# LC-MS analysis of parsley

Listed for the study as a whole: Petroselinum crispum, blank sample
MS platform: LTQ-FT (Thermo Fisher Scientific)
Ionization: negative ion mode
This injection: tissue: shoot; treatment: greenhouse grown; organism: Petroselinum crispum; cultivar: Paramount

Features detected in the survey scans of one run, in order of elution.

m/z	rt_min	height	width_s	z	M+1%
603.0037	11.18	4.4e4	11	-	-
333.0595	11.18	4.3e4	10	-	-
532.7926	11.18	3.6e4	29	-	-
650.0007	11.18	2.6e4	38	-	-
581.5847	11.18	2.5e4	13	-	-
584.9435	11.18	2.5e4	8	-	-
668.9045	11.18	2.3e4	8	-	-
613.8926	11.18	2.0e4	25	-	-
836.8270	11.18	1.9e4	8	-	-
752.8657	11.18	1.8e4	9	-	-
884.7070	11.21	3.9e4	11	-	-
686.9649	11.21	3.8e4	11	-	-
594.8678	11.21	3.5e4	11	-	-
952.5984	11.21	3.4e4	15	-	-
800.7452	11.21	3.4e4	11	-	-
510.9067	11.21	3.3e4	13	-	-
968.6670	11.21	2.9e4	11	-	-
259.0225	11.21	2.7e4	9	-	-
678.8300	11.21	2.4e4	11	-	-
632.8230	11.21	2.2e4	11	-	-
1052.6304	11.21	2.2e4	11	-	-
618.7516	11.21	2.2e4	22	-	-
1038.5584	11.21	2.1e4	22	-	-
716.7840	11.21	2.1e4	11	-	-
426.9451	11.21	2.1e4	13	-	-
854.8874	11.21	2.0e4	9	-	-
802.7443	11.21	1.8e4	11	-	-
762.7893	11.21	1.7e4	11	-	-
920.7932	11.21	1.7e4	10	-	-
616.7539	11.25	5.4e4	25	-	-
784.6754	11.25	5.3e4	15	-	-
759.6682	11.25	4.9e4	13	1	55
700.7144	11.25	4.9e4	22	-	-
868.6374	11.25	4.8e4	15	-	-
675.7070	11.25	4.7e4	13	1	47
1136.4948	11.25	4.5e4	25	1	43
758.6690	11.25	3.7e4	15	-	-
888.6059	11.25	3.5e4	27	-	-
844.6293	11.25	3.3e4	13	-	-
804.6451	11.25	3.3e4	29	-	-
1222.4560	11.25	3.3e4	20	-	-
843.6308	11.25	3.2e4	15	-	-
674.7084	11.25	3.2e4	15	-	-
972.5690	11.25	3.2e4	15	-	-
636.7237	11.25	3.0e4	15	-	-
926.5926	11.25	2.9e4	14	1	89
954.5958	11.25	2.9e4	15	-	-
870.6351	11.25	2.8e4	15	-	-
1220.4563	11.25	2.8e4	25	1	35
1140.4948	11.25	2.7e4	11	-	-
702.7125	11.25	2.7e4	22	-	-
842.6298	11.25	2.6e4	20	-	-
786.6734	11.25	2.5e4	25	-	-
649.9886	11.25	2.4e4	38	-	-
448.8312	11.25	2.4e4	27	-	-
1036.5597	11.25	2.4e4	15	-	-
364.8697	11.25	2.4e4	15	-	-
1056.5331	11.25	2.3e4	15	-	-
1011.5516	11.25	2.1e4	11	1	85
1052.5335	11.29	7.8e4	27	1	29
298.8807	11.29	4.7e4	33	-	-
432.8152	11.37	8.0e4	12	-	-
724.6524	11.37	7.9e4	12	-	-
974.5367	11.37	7.5e4	14	1	19
348.8539	11.37	5.6e4	12	-	-
652.7088	11.37	5.5e4	9	-	-
602.7359	11.37	5.1e4	12	-	-
638.6934	11.37	5.1e4	12	-	-
554.7326	11.37	4.5e4	12	-	-
858.5880	11.37	4.2e4	9	-	-
518.7746	11.37	4.0e4	12	-	-
1144.4588	11.37	4.0e4	12	-	-
1026.5093	11.37	3.6e4	9	-	-
264.8926	11.37	3.6e4	9	-	-
1142.4595	11.37	3.4e4	14	-	-
1182.4146	11.37	3.3e4	12	-	-
470.7711	11.37	3.0e4	12	-	-
480.4473	11.37	2.8e4	34	-	-
640.6917	11.37	2.6e4	9	-	-
790.6408	11.37	2.6e4	9	-	-
761.6497	11.37	2.5e4	22	-	-
706.6809	11.37	2.4e4	9	-	-
434.8134	11.37	2.3e4	9	-	-
846.6119	11.37	2.2e4	16	-	-
958.5638	11.37	1.9e4	7	-	-
810.6123	11.37	1.9e4	9	-	-
584.7645	11.37	1.9e4	9	-	-
894.5730	11.37	1.9e4	9	-	-
749.6381	11.37	1.9e4	14	-	-
442.0114	11.37	1.9e4	36	-	-
556.7308	11.37	1.7e4	12	-	-
845.6108	11.37	1.7e4	12	-	-
1058.4991	11.40	6.5e4	12	1	24
736.6671	11.40	5.7e4	14	-	-
686.6963	11.40	5.5e4	12	-	-
526.1916	11.40	3.0e4	23	-	-
930.5735	11.40	2.7e4	14	1	60
1180.4176	11.40	2.7e4	9	-	-
386.8098	11.40	2.4e4	9	-	-
847.6114	11.40	2.2e4	12	-	-
